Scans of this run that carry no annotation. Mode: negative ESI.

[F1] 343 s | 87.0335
87.009, 41; 87.034, 100; 87.036, 22; 87.045, 90

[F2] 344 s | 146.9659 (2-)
61.988, 100; 73.029, 3; 85.029, 7; 117.019, 2; 129.019, 5; 146.966, 2

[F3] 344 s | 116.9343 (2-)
73.029, 13; 99.926, 100

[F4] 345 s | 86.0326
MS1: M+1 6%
86.033, 100

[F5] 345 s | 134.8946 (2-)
99.926, 1; 117.917, 1; 134.895, 100

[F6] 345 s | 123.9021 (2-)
79.957, 1; 123.902, 100

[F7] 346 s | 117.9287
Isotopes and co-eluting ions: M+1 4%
100.926, 11; 117.929, 100

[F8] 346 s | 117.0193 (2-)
73.029, 13; 99.926, 100

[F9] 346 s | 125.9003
56.980, 1; 57.975, 1; 117.119, 1; 120.087, 1; 120.991, 1; 125.900, 100

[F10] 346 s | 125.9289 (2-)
56.980, 3; 57.975, 3; 66.961, 1; 68.203, 1; 85.048, 1; 93.802, 1; 97.997, 2; 99.413, 1; 109.615, 1; 125.929, 100; 135.069, 1; 141.490, 1; 141.963, 1; 144.995, 1

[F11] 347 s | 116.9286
73.029, 1; 99.926, 11; 116.929, 100

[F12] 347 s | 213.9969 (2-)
61.988, 15; 85.029, 83; 129.020, 100

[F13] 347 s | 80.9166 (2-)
80.917, 100; 80.965, 1

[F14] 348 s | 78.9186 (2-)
78.919, 100

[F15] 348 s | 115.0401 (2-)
71.013, 30; 71.050, 100; 97.030, 16; 97.932, 7; 115.040, 68

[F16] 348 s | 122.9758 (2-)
59.013, 1; 64.970, 3; 79.957, 51; 91.633, 1; 94.981, 48; 122.976, 100; 135.893, 1

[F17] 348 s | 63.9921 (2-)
63.962, 1; 63.992, 100

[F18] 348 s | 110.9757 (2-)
67.018, 2; 79.957, 8; 80.965, 2; 95.935, 1; 95.952, 2; 110.976, 100

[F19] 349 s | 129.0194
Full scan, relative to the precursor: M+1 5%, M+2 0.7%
85.029, 100; 129.019, 12

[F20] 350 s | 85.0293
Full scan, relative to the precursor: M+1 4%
78.919, 1; 85.029, 100

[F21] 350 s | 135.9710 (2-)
80.965, 6; 105.960, 3; 109.942, 11; 135.971, 100

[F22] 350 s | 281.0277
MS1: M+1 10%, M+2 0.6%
85.029, 76; 129.019, 100; 151.001, 3

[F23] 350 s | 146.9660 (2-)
61.988, 100; 85.029, 2; 146.966, 2

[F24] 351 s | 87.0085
66.886, 14; 70.005, 13; 72.892, 12; 87.009, 100

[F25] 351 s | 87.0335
53.978, 7; 56.899, 7; 66.958, 9; 70.010, 11; 70.012, 8; 87.034, 100

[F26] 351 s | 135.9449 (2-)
80.965, 55; 82.961, 4; 105.961, 15; 109.942, 89; 135.945, 100

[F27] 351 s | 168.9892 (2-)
57.147, 7; 59.006, 6; 67.702, 6; 69.566, 6; 77.016, 7; 80.861, 8; 95.059, 7; 104.970, 8; 105.123, 6; 106.391, 6; 139.847, 8; 168.989, 100; 176.619, 8; 177.193, 8

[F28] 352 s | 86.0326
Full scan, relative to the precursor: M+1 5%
53.951, 1; 69.894, 1; 73.913, 1; 86.033, 100

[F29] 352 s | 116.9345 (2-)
73.029, 6; 99.926, 70; 116.934, 100

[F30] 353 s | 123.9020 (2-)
58.426, 1; 79.957, 2; 85.792, 1; 105.453, 1; 123.902, 100; 129.048, 1; 133.102, 1; 135.127, 1; 143.114, 1

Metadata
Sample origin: Mus musculus
MS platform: Thermo Exactive Plus Orbitrap
Sample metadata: time: 9 h; treatment: LPS; material: bone marrow-derived macrophages; method: HILIC, negative mode; genotype: wild type; chromatography: HILIC; XBridge BEH Amide (150 x 2.1mm, 2.5um)
Dataset: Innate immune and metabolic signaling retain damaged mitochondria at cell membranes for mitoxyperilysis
